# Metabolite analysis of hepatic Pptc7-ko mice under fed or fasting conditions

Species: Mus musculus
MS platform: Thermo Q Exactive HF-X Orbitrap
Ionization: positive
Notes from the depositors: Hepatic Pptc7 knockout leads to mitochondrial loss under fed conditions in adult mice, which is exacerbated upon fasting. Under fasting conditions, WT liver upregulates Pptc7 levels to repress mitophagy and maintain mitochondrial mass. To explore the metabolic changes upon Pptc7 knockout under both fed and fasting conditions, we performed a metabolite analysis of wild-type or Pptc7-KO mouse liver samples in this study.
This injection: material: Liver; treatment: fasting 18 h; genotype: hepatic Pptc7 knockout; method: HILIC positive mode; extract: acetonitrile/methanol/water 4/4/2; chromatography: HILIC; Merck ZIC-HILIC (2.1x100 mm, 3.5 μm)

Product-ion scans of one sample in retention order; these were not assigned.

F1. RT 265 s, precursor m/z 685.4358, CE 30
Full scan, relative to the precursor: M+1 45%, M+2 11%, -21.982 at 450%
670.4122: 7 / 685.4360: 1000

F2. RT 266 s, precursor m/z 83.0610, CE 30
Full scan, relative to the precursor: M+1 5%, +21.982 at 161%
56.0502: 38 / 83.0610: 1000

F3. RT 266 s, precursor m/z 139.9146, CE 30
74.0973: 1000 / 86.9947: 552 / 98.9758: 859 / 98.9930: 506 / 103.1280: 539 / 113.0459: 811

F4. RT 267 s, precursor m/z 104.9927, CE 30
51.0073: 540 / 60.0815: 599 / 61.0847: 1000 / 64.0568: 608 / 82.0171: 564

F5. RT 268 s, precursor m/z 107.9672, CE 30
57.0826: 116 / 81.0455: 1000 / 85.8858: 141 / 93.0581: 308 / 107.9671: 167

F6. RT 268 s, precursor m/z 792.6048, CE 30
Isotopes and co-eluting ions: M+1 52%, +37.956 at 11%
74.0972: 24 / 130.1593: 1000 / 184.0734: 26

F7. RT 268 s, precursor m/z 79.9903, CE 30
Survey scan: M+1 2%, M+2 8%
53.0393: 1000 / 57.0750: 410 / 64.0596: 412

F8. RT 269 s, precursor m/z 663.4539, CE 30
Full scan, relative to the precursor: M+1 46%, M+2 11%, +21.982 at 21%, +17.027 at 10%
57.0706: 21 / 383.1408: 79 / 439.2035: 409 / 495.2662: 1000 / 551.3288: 141

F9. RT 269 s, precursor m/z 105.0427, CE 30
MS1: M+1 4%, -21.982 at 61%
58.0116: 750 / 61.0849: 1000 / 64.0975: 904 / 76.9079: 894 / 78.0003: 793

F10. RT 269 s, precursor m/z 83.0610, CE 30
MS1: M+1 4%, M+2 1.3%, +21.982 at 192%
56.0502: 39 / 83.0610: 1000

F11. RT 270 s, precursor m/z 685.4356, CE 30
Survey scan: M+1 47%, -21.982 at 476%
670.4133: 5 / 685.4361: 1000

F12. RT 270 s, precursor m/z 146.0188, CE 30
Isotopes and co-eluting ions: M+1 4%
71.0668: 911 / 71.0692: 873 / 102.9698: 1000 / 124.1064: 946

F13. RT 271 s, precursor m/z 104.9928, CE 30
56.0656: 581 / 60.0814: 713 / 61.0849: 1000 / 82.0075: 564 / 88.8974: 611

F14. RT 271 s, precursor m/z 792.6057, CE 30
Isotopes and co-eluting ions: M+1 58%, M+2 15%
74.0971: 24 / 130.1593: 1000

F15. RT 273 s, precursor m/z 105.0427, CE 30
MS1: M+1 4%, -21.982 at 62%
60.0815: 919 / 70.9661: 821 / 78.0698: 1000 / 98.9296: 849

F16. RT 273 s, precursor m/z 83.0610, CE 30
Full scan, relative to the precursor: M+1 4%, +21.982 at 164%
56.0502: 40 / 83.0610: 1000

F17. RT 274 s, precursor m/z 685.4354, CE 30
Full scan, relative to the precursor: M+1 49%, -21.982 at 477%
670.4116: 7 / 685.4357: 1000

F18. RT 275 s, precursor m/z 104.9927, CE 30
51.0469: 436 / 61.0849: 1000 / 77.0791: 510 / 84.9321: 475 / 86.9474: 506 / 88.9735: 583 / 89.9107: 473

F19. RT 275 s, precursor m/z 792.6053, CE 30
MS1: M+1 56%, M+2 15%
74.0971: 23 / 130.1593: 1000

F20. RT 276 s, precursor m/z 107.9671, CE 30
80.0499: 218 / 81.0454: 1000 / 85.8866: 146 / 93.0577: 231 / 107.9670: 158

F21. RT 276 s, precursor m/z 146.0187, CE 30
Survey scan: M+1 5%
57.0282: 1000 / 122.9359: 910 / 134.0077: 934

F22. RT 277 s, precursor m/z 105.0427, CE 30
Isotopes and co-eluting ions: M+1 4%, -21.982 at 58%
54.9482: 655 / 59.0155: 705 / 60.0815: 1000 / 61.0848: 999 / 69.9219: 587 / 103.0543: 700

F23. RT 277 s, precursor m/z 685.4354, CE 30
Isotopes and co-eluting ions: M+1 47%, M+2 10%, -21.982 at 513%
670.4132: 6 / 685.4357: 1000

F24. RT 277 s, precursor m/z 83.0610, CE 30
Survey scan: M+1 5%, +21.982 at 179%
56.0502: 35 / 83.0610: 1000

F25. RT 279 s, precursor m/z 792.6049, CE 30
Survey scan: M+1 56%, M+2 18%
74.0971: 25 / 130.1593: 1000

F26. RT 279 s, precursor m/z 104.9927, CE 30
61.0849: 1000 / 75.9732: 449

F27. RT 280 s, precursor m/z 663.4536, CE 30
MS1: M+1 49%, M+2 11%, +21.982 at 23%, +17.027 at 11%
57.0706: 25 / 383.1405: 79 / 439.2032: 423 / 495.2659: 1000 / 551.3284: 141

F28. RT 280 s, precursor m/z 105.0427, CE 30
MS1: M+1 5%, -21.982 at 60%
61.0847: 1000 / 74.9864: 824

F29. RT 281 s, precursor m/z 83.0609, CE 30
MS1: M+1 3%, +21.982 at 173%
56.0502: 37 / 83.0610: 1000

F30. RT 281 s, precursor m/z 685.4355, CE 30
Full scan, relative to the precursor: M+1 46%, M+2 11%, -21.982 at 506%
670.4122: 5 / 685.4357: 1000

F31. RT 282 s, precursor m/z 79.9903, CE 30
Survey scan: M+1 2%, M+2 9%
53.0393: 1000 / 55.0339: 362

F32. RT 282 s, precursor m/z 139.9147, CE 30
65.9073: 388 / 74.0970: 848 / 98.9758: 1000 / 113.0462: 477 / 114.1478: 494 / 122.9953: 348

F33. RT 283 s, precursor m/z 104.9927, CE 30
54.9922: 397 / 59.0121: 380 / 59.0694: 418 / 61.0848: 1000 / 88.0339: 410

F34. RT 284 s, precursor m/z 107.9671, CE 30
65.0392: 300 / 80.0501: 284 / 81.0452: 1000 / 93.0578: 491 / 107.9670: 254

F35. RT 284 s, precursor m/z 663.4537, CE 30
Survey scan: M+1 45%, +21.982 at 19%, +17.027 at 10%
57.0706: 22 / 383.1407: 78 / 439.2035: 420 / 495.2661: 1000 / 551.3287: 137

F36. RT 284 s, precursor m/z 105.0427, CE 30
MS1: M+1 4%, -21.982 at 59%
55.9463: 911 / 59.0693: 887 / 60.0816: 1000 / 61.0848: 951 / 92.8969: 800

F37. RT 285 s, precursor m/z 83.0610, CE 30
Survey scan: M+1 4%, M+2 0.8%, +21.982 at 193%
56.0502: 40 / 83.0611: 1000

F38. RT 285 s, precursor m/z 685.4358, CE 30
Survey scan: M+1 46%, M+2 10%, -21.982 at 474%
685.4359: 1000

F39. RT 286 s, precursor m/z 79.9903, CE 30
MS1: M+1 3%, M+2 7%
53.0393: 1000

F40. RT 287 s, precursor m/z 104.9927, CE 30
50.0477: 931 / 50.9880: 727 / 55.9401: 775 / 61.0849: 1000

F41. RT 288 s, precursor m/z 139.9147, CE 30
70.0406: 774 / 70.0657: 583 / 74.0971: 1000 / 98.9755: 573

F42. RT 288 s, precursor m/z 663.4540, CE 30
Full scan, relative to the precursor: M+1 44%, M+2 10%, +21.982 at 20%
57.0706: 27 / 383.1406: 80 / 439.2033: 431 / 495.2660: 1000 / 551.3286: 146

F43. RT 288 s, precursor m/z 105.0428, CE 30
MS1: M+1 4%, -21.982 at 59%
57.9677: 588 / 60.0815: 961 / 61.0848: 1000

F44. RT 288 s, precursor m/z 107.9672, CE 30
67.0549: 183 / 80.0501: 313 / 81.0453: 1000 / 93.0579: 385

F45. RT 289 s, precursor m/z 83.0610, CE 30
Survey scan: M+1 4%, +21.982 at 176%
56.0502: 39 / 83.0610: 1000

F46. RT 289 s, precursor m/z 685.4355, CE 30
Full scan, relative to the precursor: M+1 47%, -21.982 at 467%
670.4097: 5 / 685.4357: 1000

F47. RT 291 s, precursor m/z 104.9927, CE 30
60.0814: 870 / 61.0849: 1000 / 63.0261: 770

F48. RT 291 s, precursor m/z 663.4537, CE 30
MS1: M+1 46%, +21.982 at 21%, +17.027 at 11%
57.0706: 24 / 383.1406: 80 / 439.2033: 425 / 495.2660: 1000 / 551.3286: 144

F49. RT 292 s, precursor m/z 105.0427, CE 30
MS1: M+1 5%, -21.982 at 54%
50.0597: 512 / 60.0202: 443 / 60.0814: 531 / 61.0848: 1000 / 85.8800: 510 / 85.9776: 459 / 93.0480: 428

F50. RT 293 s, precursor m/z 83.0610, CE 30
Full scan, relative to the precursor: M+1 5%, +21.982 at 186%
55.0549: 6 / 56.0502: 31 / 83.0610: 1000

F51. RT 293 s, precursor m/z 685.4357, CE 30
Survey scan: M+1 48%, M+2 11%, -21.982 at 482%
670.4114: 6 / 685.4357: 1000

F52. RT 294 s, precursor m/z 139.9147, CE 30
53.9274: 459 / 65.0930: 498 / 74.0971: 942 / 98.9759: 1000 / 113.0462: 674

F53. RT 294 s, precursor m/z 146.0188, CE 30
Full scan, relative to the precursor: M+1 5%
57.9577: 1000

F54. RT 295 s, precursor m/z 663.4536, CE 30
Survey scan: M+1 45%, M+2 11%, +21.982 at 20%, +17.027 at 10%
57.0706: 30 / 383.1405: 80 / 439.2032: 427 / 495.2659: 1000 / 551.3285: 136

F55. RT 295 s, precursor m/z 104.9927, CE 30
60.0816: 623 / 61.0848: 1000

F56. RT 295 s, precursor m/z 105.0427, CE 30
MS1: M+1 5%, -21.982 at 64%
61.0847: 1000 / 62.7617: 587 / 77.5080: 799 / 80.5261: 577 / 101.7535: 549

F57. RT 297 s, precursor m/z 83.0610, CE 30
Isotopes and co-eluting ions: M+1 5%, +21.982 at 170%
55.0549: 7 / 56.0502: 40 / 83.0610: 1000

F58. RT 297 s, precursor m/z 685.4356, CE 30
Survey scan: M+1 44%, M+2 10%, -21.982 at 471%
670.4119: 6 / 685.4359: 1000

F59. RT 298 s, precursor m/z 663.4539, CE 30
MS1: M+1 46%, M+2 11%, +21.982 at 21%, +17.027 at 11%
57.0706: 25 / 383.1406: 79 / 439.2033: 432 / 495.2659: 1000 / 551.3285: 140

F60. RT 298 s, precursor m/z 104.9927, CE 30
55.9043: 441 / 58.0213: 356 / 60.0814: 655 / 61.0848: 1000

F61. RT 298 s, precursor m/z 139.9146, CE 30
57.9366: 450 / 70.0407: 503 / 74.0969: 855 / 85.8859: 612 / 98.9757: 747 / 113.0460: 1000 / 122.0715: 667

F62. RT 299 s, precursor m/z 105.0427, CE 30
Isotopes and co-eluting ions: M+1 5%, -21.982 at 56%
59.0837: 373 / 61.0849: 1000 / 77.9216: 448 / 82.9274: 386

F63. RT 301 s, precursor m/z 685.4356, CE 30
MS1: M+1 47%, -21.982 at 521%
670.4123: 5 / 685.4361: 1000

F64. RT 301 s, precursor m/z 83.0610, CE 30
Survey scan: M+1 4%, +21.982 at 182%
56.0502: 34 / 83.0610: 1000

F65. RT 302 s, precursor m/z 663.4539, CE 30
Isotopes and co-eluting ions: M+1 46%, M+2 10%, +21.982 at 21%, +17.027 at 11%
57.0706: 22 / 383.1404: 78 / 439.2032: 425 / 495.2659: 1000 / 551.3284: 140

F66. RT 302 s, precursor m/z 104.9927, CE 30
59.0693: 488 / 60.0816: 664 / 61.0848: 1000 / 81.9589: 409

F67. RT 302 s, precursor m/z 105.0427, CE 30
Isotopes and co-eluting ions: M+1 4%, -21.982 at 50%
51.8999: 782 / 53.6947: 663 / 61.0848: 1000 / 67.1801: 655 / 90.3670: 663 / 93.4632: 642 / 94.5748: 660 / 100.1995: 749 / 101.4273: 798

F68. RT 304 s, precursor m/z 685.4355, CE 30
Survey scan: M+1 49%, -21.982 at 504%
670.4128: 7 / 685.4360: 1000

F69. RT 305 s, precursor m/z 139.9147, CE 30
67.0969: 470 / 74.0969: 737 / 98.9757: 1000 / 113.0462: 822 / 116.9863: 576 / 121.1020: 771

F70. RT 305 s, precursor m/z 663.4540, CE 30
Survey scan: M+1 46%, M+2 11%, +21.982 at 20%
57.0706: 27 / 383.1407: 86 / 439.2033: 442 / 495.2660: 1000 / 551.3286: 135

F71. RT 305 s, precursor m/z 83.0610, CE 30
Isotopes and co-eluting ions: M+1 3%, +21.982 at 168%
56.0502: 32 / 83.0610: 1000

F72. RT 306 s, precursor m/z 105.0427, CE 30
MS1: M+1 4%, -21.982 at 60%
61.0849: 1000 / 70.0476: 298 / 89.9952: 318

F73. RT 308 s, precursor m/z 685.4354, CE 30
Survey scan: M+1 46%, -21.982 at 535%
670.4147: 6 / 685.4357: 1000

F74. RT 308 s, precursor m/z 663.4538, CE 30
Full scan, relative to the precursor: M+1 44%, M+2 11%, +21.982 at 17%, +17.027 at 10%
57.0706: 28 / 383.1407: 85 / 439.2034: 437 / 495.2660: 1000 / 551.3286: 141

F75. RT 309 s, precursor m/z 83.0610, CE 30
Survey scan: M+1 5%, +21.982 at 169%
56.0502: 35 / 83.0611: 1000

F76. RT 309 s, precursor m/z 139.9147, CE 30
70.0658: 707 / 74.0969: 588 / 98.0718: 697 / 98.9758: 684 / 103.0284: 539 / 112.8960: 418 / 113.0460: 1000 / 122.0714: 561

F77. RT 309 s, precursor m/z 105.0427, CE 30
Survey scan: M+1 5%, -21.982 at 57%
60.0815: 1000 / 61.0848: 987

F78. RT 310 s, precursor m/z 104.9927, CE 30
59.0692: 537 / 60.0815: 1000 / 61.0849: 797

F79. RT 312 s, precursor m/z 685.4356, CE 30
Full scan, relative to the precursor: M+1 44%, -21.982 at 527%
685.4356: 1000

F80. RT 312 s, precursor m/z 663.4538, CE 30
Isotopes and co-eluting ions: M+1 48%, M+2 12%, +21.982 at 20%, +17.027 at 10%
57.0706: 27 / 383.1405: 78 / 439.2032: 428 / 495.2659: 1000 / 551.3284: 140

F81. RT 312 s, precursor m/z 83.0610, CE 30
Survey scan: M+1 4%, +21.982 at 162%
55.0550: 5 / 56.0502: 41 / 83.0611: 1000

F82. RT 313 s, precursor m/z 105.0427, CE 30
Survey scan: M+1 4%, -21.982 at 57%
60.0815: 723 / 61.0849: 1000 / 67.8917: 580

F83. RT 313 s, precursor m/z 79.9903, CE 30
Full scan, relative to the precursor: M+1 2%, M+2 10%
53.0394: 1000 / 78.1114: 266

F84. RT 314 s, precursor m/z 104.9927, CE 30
60.0815: 837 / 61.0849: 1000 / 63.9123: 396 / 85.9165: 417 / 86.9139: 390

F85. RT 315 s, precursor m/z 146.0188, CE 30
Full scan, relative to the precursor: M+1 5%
54.8932: 1000 / 81.0296: 998 / 94.9348: 975

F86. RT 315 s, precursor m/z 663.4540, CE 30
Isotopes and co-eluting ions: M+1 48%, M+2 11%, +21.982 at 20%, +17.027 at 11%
57.0707: 23 / 383.1408: 76 / 439.2036: 417 / 495.2663: 1000 / 551.3288: 136

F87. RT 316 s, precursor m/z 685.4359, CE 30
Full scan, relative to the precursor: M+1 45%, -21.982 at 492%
670.4136: 6 / 685.4363: 1000

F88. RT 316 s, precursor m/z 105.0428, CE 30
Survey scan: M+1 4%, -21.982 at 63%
60.0816: 668 / 61.0848: 1000 / 84.0893: 618

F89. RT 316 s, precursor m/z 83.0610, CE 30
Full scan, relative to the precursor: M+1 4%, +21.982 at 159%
56.0502: 41 / 83.0610: 1000

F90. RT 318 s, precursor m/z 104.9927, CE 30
50.0196: 747 / 59.0766: 891 / 60.0815: 819 / 61.0847: 1000 / 93.0813: 798

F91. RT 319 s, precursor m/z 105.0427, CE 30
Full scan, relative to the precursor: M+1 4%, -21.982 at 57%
56.6328: 497 / 61.0849: 1000 / 62.6356: 505 / 63.6895: 458 / 79.8511: 593 / 80.6876: 486
